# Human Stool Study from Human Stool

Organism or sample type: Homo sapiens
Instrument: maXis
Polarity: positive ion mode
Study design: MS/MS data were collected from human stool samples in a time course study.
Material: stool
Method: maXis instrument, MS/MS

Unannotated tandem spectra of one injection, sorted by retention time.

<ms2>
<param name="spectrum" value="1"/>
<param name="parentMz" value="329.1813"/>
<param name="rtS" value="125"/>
<moz>116.072 177.993 187.144 192.099 193.101 202.083 205.992 210.113 212.108 224.001 226.109 267.991 293.060 329.183</moz>
<y>16 32 52 17 20 15 34 47 15 30 15 18 19 100</y>
</ms2>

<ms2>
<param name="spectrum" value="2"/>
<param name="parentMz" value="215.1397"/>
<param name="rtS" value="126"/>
<moz>100.024 108.046 128.063 132.077 136.039 136.075 143.073 144.082 151.034 167.005 172.010 178.050 190.015 196.098</moz>
<y>14 29 20 14 53 18 31 100 15 18 16 45 27 18</y>
</ms2>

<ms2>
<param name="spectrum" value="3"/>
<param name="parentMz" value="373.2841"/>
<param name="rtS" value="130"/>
<moz>100.078 110.073 129.103 171.013 178.050 196.063 197.165 199.076 200.107 242.113 269.088 283.143 371.195 373.287</moz>
<y>15 17 100 16 19 23 34 14 38 19 14 17 23 16</y>
</ms2>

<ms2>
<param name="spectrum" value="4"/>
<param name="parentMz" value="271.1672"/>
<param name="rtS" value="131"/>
<moz>93.060 94.065 101.061 108.083 110.072 136.076 137.075 154.088 165.005 167.071 169.080 207.061 210.098 271.166</moz>
<y>14 13 18 14 26 28 18 14 16 13 22 14 15 100</y>
</ms2>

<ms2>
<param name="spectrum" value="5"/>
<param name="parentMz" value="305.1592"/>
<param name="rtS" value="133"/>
<moz>129.105 130.066 132.082 136.040 144.065 144.080 146.060 170.067 178.049 188.073 194.083 215.116 266.027 305.159</moz>
<y>12 11 13 12 11 12 27 12 11 36 12 12 11 100</y>
</ms2>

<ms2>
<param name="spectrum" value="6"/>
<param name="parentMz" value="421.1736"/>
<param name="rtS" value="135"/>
<moz>120.082 140.082 173.129 178.051 180.070 196.064 217.074 229.101 230.043 361.153 375.217 403.156 419.193 421.171</moz>
<y>15 10 13 13 13 14 9 10 10 16 10 14 11 100</y>
</ms2>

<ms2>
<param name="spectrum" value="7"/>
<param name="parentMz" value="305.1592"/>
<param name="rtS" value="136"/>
<moz>120.080 123.043 134.061 144.068 159.094 162.059 171.074 173.135 188.071 200.131 262.103 286.105 303.148 305.160</moz>
<y>8 9 8 19 8 8 9 9 12 10 8 10 9 100</y>
</ms2>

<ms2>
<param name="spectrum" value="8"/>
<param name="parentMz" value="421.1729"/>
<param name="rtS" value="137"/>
<moz>120.081 129.101 166.089 168.071 170.080 173.132 178.049 223.164 239.097 361.149 403.163 404.161 419.183 421.173</moz>
<y>20 11 9 10 12 15 12 9 10 12 15 9 9 100</y>
</ms2>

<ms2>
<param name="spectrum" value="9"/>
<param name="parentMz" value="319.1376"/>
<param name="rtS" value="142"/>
<moz>114.090 136.078 159.114 160.121 161.108 219.101 237.100 259.112 261.132 271.159 287.120 299.115 304.165 319.139</moz>
<y>32 37 100 21 36 21 24 22 28 23 21 34 26 65</y>
</ms2>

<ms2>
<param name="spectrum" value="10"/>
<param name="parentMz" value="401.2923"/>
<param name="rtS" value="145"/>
<moz>136.077 156.076 157.109 183.147 210.161 225.173 242.201 271.182 288.206 299.162 365.086 384.264 399.216 401.292</moz>
<y>80 29 36 39 34 76 34 50 53 34 37 31 70 100</y>
</ms2>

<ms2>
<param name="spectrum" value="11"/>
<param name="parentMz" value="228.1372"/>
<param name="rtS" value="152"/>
<moz>105.060 110.061 126.057 127.063 130.066 143.074 157.106 158.029 158.098 164.082 165.084 167.080 168.084 212.040</moz>
<y>20 23 33 18 28 39 20 46 43 38 21 19 30 100</y>
</ms2>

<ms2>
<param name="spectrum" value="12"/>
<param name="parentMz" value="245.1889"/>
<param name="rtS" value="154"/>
<moz>115.057 132.082 142.067 144.082 169.051 169.074 170.062 171.064 179.062 180.060 197.073 198.075 215.083 216.086</moz>
<y>7 10 9 7 7 8 42 14 9 7 100 33 92 22</y>
</ms2>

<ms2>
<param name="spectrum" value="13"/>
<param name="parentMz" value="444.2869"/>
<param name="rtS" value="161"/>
<moz>118.087 129.105 136.078 157.099 165.057 171.115 171.151 172.154 175.109 199.145 211.148 215.143 246.148 256.166</moz>
<y>20 36 40 53 17 17 88 22 58 100 20 19 25 18</y>
</ms2>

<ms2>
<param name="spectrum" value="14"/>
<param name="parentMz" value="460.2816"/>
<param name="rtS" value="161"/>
<moz>120.083 129.105 130.050 136.077 157.136 159.114 161.093 173.131 185.130 185.164 187.110 187.147 201.128 300.196</moz>
<y>15 33 17 30 28 100 20 21 28 16 80 32 18 26</y>
</ms2>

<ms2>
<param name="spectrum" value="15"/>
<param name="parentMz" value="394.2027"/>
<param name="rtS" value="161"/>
<moz>110.073 120.083 121.088 129.104 156.100 183.112 197.130 215.144 230.114 233.167 234.171 247.126 250.157 264.142</moz>
<y>17 100 9 9 9 8 17 20 10 25 13 9 9 8</y>
</ms2>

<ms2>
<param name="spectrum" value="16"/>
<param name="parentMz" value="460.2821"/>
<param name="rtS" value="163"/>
<moz>110.073 129.106 136.078 157.135 159.115 160.117 161.094 185.131 187.110 187.147 188.112 215.143 229.121 300.195</moz>
<y>14 12 30 34 100 19 29 36 75 16 15 12 13 23</y>
</ms2>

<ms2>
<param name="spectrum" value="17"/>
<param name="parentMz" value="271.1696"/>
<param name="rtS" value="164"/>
<moz>91.056 94.068 108.084 110.072 120.082 126.093 136.078 138.094 144.104 152.071 154.089 171.116 253.156 271.169</moz>
<y>4 8 18 5 5 5 25 6 5 5 10 9 5 100</y>
</ms2>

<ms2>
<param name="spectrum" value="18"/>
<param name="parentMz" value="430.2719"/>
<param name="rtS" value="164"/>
<moz>143.120 144.123 155.083 171.114 185.127 201.129 203.140 208.105 215.141 228.137 229.142 234.080 313.225 428.201</moz>
<y>100 11 10 71 9 10 14 10 15 35 9 15 8 9</y>
</ms2>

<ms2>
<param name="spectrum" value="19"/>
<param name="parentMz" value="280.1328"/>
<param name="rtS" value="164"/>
<moz>119.061 120.081 136.078 147.093 148.073 149.072 150.058 150.078 152.072 154.089 165.068 166.092 180.105 197.104</moz>
<y>39 32 23 26 16 79 42 20 28 20 100 24 66 18</y>
</ms2>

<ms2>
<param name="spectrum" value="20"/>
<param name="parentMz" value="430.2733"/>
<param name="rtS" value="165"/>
<moz>129.104 133.063 143.120 144.124 156.078 157.134 171.116 185.164 203.143 215.144 228.138 229.140 260.167 369.221</moz>
<y>8 7 100 10 7 8 64 7 7 15 43 7 8 7</y>
</ms2>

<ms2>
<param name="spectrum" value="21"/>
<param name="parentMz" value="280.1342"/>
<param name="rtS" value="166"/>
<moz>120.083 137.073 147.093 148.077 149.026 149.074 150.058 152.070 154.088 165.068 166.082 180.105 181.108 233.168</moz>
<y>32 23 24 39 21 74 34 22 27 66 19 100 27 21</y>
</ms2>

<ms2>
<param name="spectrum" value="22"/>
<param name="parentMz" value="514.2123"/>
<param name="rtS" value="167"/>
<moz>91.056 110.075 132.068 158.098 160.063 161.064 187.106 214.088 229.156 231.116 261.113 262.115 280.121 514.206</moz>
<y>15 9 29 11 100 8 7 7 9 12 35 9 41 13</y>
</ms2>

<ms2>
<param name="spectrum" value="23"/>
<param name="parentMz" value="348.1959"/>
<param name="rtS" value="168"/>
<moz>110.073 166.064 187.110 201.127 211.091 220.111 237.137 239.084 251.156 299.109 300.114 301.122 311.107 331.132</moz>
<y>69 100 34 53 39 33 89 39 26 36 25 36 31 65</y>
</ms2>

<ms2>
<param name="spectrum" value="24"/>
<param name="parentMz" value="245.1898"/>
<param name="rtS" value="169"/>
<moz>96.046 103.056 107.051 120.085 131.051 132.105 143.079 167.077 168.085 170.062 172.117 197.074 198.078 215.085</moz>
<y>42 100 22 33 22 36 20 34 26 22 19 51 26 24</y>
</ms2>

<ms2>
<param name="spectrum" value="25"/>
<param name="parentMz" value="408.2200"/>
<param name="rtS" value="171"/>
<moz>110.073 120.084 129.104 130.090 136.078 141.105 148.066 165.056 183.114 200.142 205.100 233.170 261.150 365.155</moz>
<y>10 100 9 11 18 9 11 8 11 11 13 41 17 9</y>
</ms2>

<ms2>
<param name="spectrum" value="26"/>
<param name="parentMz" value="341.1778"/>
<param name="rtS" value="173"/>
<moz>123.057 133.089 137.027 177.114 187.088 205.100 206.105 239.147 240.101 241.122 283.065 283.188 327.206 341.178</moz>
<y>15 58 9 20 28 64 14 11 9 29 12 9 10 100</y>
</ms2>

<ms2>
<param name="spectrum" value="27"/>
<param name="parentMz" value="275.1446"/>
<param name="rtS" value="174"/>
<moz>110.074 120.083 130.068 132.084 140.074 144.084 176.069 178.089 188.067 202.061 202.094 216.166 255.114 275.142</moz>
<y>18 35 42 100 18 19 21 18 20 19 19 21 19 28</y>
</ms2>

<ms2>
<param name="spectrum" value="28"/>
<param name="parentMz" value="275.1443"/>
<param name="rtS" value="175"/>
<moz>105.074 120.084 130.067 132.048 132.083 133.086 156.081 159.094 170.060 173.063 188.070 198.094 229.104 273.122</moz>
<y>27 42 34 25 100 46 33 25 27 28 25 30 27 30</y>
</ms2>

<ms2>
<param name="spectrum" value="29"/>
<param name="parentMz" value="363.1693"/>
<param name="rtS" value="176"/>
<moz>120.083 129.105 135.049 136.078 163.042 182.093 206.089 224.098 247.114 255.073 283.064 305.162 306.167 363.170</moz>
<y>4 3 3 5 6 3 3 4 3 3 4 43 5 100</y>
</ms2>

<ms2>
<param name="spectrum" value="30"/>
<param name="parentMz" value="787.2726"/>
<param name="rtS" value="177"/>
<moz>187.111 271.134 289.145 445.225 577.280 578.278 615.328 639.229 640.225 657.243 658.249 659.250 784.294 787.273</moz>
<y>5 4 4 7 24 6 5 22 6 100 30 8 5 49</y>
</ms2>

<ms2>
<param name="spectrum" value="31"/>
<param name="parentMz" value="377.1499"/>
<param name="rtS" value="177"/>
<moz>103.054 110.074 120.085 129.105 136.079 147.046 178.101 185.096 261.139 277.127 319.143 320.148 360.137 377.151</moz>
<y>4 9 15 5 12 5 4 4 6 4 60 11 4 100</y>
</ms2>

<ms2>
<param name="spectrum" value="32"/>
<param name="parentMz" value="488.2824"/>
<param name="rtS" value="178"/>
<moz>110.073 116.073 129.070 159.081 177.106 187.073 201.129 215.144 229.125 230.114 240.105 243.141 258.115 275.059</moz>
<y>48 75 50 60 44 45 57 100 61 50 49 78 44 44</y>
</ms2>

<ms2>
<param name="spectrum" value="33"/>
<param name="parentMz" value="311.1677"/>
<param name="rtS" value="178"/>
<moz>101.062 111.057 112.042 136.078 149.074 175.090 193.101 194.106 209.133 211.113 212.115 293.155 309.186 311.167</moz>
<y>4 6 14 3 7 4 35 6 6 45 6 11 5 100</y>
</ms2>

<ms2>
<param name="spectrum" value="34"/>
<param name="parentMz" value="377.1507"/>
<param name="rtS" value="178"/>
<moz>103.058 120.083 129.104 130.065 136.080 159.118 175.088 201.128 233.168 261.135 319.144 320.146 360.152 377.151</moz>
<y>3 17 4 6 8 4 7 4 4 7 49 10 4 100</y>
</ms2>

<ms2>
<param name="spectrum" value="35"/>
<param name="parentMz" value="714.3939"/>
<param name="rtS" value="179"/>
<moz>155.083 172.109 226.160 265.172 283.181 284.182 311.177 312.185 394.211 457.252 458.248 511.295 514.275 714.394</moz>
<y>46 36 29 30 100 29 58 35 26 82 39 42 89 79</y>
</ms2>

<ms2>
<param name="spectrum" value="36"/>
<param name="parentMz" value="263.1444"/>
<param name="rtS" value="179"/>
<moz>91.057 103.056 110.074 116.073 118.069 120.084 129.104 131.050 136.080 147.096 148.092 156.082 160.082 245.133</moz>
<y>7 22 16 18 6 100 9 6 5 12 6 6 6 6</y>
</ms2>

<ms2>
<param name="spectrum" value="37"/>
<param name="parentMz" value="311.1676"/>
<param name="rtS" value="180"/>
<moz>103.057 110.074 111.058 112.042 120.084 156.079 175.090 193.101 201.127 209.132 211.112 293.156 309.187 311.167</moz>
<y>8 19 6 11 42 20 6 33 8 14 38 10 11 100</y>
</ms2>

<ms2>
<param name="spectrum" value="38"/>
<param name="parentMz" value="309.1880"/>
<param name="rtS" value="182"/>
<moz>109.079 110.074 120.083 139.042 147.047 147.095 156.080 191.122 193.102 209.133 210.137 211.114 293.153 309.189</moz>
<y>11 16 18 9 9 19 11 9 13 80 11 10 9 100</y>
</ms2>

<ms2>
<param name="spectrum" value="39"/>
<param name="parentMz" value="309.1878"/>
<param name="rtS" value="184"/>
<moz>96.047 103.057 120.083 147.048 147.095 156.080 175.125 191.120 193.101 209.132 211.111 251.097 293.161 309.189</moz>
<y>25 12 25 13 29 15 12 13 26 87 27 13 14 100</y>
</ms2>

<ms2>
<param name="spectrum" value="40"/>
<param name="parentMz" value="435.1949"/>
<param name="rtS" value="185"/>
<moz>110.074 120.084 129.104 155.085 173.133 207.115 212.111 226.160 238.115 270.116 283.179 327.133 433.209 435.195</moz>
<y>36 36 40 70 89 32 51 29 31 29 39 27 42 100</y>
</ms2>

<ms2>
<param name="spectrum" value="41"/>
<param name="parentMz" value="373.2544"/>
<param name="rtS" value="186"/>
<moz>110.075 120.085 123.049 129.069 152.111 157.139 169.138 196.149 197.135 214.113 214.159 224.144 233.171 355.241</moz>
<y>14 14 12 51 18 12 22 100 74 18 39 13 34 12</y>
</ms2>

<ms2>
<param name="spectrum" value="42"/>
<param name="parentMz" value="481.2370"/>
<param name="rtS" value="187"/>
<moz>110.074 120.084 129.105 130.053 136.077 147.080 195.090 201.127 219.155 220.132 225.101 235.115 237.124 263.109</moz>
<y>38 100 16 21 25 15 16 15 17 13 23 33 18 18</y>
</ms2>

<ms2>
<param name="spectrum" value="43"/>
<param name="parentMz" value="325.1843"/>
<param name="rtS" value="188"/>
<moz>101.063 112.079 124.066 125.075 126.059 130.088 163.092 181.101 207.117 208.122 225.128 226.131 307.173 325.184</moz>
<y>5 7 4 7 9 6 11 10 30 4 38 7 12 100</y>
</ms2>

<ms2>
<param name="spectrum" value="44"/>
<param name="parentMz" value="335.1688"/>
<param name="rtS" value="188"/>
<moz>110.074 120.084 135.059 136.078 148.067 156.083 161.100 197.135 199.098 200.107 235.114 236.116 237.127 335.169</moz>
<y>7 10 27 5 4 5 4 4 5 3 98 11 4 100</y>
</ms2>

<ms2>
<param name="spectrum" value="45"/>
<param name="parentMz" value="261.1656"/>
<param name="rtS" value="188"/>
<moz>100.022 120.085 124.078 130.069 132.086 146.032 146.067 162.093 164.074 171.064 172.076 174.108 175.096 204.078</moz>
<y>57 100 37 66 49 64 43 37 41 45 44 61 48 39</y>
</ms2>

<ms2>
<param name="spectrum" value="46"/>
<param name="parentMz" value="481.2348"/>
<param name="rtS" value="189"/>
<moz>110.075 120.083 129.104 132.085 136.079 139.041 152.075 156.084 159.095 169.103 173.133 254.123 263.141 479.223</moz>
<y>43 99 50 42 100 37 35 34 98 34 39 39 35 61</y>
</ms2>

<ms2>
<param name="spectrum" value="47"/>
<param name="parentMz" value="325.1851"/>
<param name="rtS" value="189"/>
<moz>101.063 124.067 125.074 126.059 163.091 181.101 189.106 207.118 208.120 225.129 226.132 307.174 308.177 325.185</moz>
<y>4 3 6 11 11 11 4 30 4 36 6 7 3 100</y>
</ms2>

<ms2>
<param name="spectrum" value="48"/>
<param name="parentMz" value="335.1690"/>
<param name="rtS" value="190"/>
<moz>98.065 110.073 120.085 135.058 136.080 137.065 156.080 160.079 201.128 235.113 236.118 237.129 276.130 335.168</moz>
<y>9 10 20 27 15 11 18 13 10 85 14 14 9 100</y>
</ms2>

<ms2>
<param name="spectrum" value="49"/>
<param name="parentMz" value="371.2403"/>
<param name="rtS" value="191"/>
<moz>110.073 120.084 129.108 133.090 158.065 159.096 166.066 169.137 177.118 195.129 196.151 197.135 205.098 214.115</moz>
<y>8 7 7 100 7 6 6 7 30 6 10 13 6 11</y>
</ms2>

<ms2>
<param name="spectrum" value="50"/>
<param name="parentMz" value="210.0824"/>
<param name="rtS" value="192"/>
<moz>108.047 109.049 116.965 132.961 136.043 137.047 147.042 158.983 160.994 164.075 179.004 192.071 193.073 205.023</moz>
<y>74 7 9 16 100 7 8 7 12 9 7 51 12 20</y>
</ms2>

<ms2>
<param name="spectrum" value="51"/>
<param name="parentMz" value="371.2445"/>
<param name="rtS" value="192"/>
<moz>89.063 120.084 129.070 133.091 134.093 169.137 177.117 178.121 196.150 197.134 214.114 214.162 221.146 283.185</moz>
<y>3 4 5 100 6 4 28 5 13 9 6 6 3 4</y>
</ms2>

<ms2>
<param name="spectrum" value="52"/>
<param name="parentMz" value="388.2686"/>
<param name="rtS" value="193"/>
<moz>89.064 133.091 134.093 161.070 177.117 178.120 183.084 195.128 205.097 221.146 239.157 283.185 327.211 371.241</moz>
<y>3 100 5 4 55 4 12 3 34 7 4 6 9 18</y>
</ms2>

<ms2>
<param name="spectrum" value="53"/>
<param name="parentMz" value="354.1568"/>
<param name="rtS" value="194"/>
<moz>130.069 134.064 136.081 150.059 152.075 163.091 207.083 225.094 249.110 263.127 267.120 275.126 281.137 293.139</moz>
<y>100 41 17 96 97 54 19 40 38 18 22 31 34 21</y>
</ms2>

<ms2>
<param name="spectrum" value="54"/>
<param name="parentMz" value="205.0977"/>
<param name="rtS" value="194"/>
<moz>100.994 119.008 119.057 120.086 137.110 139.055 145.021 160.060 161.069 163.031 171.036 181.045 183.085 189.049</moz>
<y>53 30 26 26 32 89 100 27 55 56 28 27 29 69</y>
</ms2>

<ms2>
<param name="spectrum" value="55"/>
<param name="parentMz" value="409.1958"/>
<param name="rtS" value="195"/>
<moz>120.084 129.106 132.085 136.081 146.063 159.096 170.065 214.126 251.112 349.194 350.197 391.134 407.202 409.200</moz>
<y>4 8 4 7 3 4 7 2 4 37 8 4 100 21</y>
</ms2>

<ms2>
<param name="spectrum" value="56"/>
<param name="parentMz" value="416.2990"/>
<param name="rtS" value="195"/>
<moz>110.076 120.085 136.081 139.087 155.088 171.158 173.135 178.092 192.073 197.133 209.139 214.104 240.145 414.177</moz>
<y>69 100 46 45 44 52 45 45 66 50 52 50 51 54</y>
</ms2>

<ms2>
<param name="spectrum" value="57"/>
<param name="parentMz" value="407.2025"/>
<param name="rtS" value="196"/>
<moz>120.084 129.106 136.080 159.098 159.117 170.059 187.073 205.099 248.112 305.165 349.195 350.198 351.202 407.203</moz>
<y>1 1 1 1 1 1 1 1 1 1 34 6 1 100</y>
</ms2>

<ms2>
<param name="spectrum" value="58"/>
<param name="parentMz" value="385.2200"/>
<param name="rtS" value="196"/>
<moz>103.043 120.085 127.090 129.106 130.129 133.090 136.081 162.100 177.116 182.084 207.118 229.159 371.242 383.180</moz>
<y>62 100 19 20 27 79 21 24 58 24 27 18 25 18</y>
</ms2>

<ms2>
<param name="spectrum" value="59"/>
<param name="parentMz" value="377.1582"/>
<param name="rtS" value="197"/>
<moz>120.085 172.091 190.101 197.134 198.072 200.086 216.083 216.149 243.095 244.099 261.133 279.147 359.146 377.160</moz>
<y>4 19 3 4 5 7 11 5 100 11 4 3 7 35</y>
</ms2>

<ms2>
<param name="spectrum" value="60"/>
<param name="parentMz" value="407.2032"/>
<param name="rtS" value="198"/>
<moz>125.066 129.107 136.083 154.056 179.113 201.132 205.102 210.114 218.120 270.113 349.194 350.197 405.211 407.202</moz>
<y>2 2 5 2 2 2 3 2 2 2 34 7 2 100</y>
</ms2>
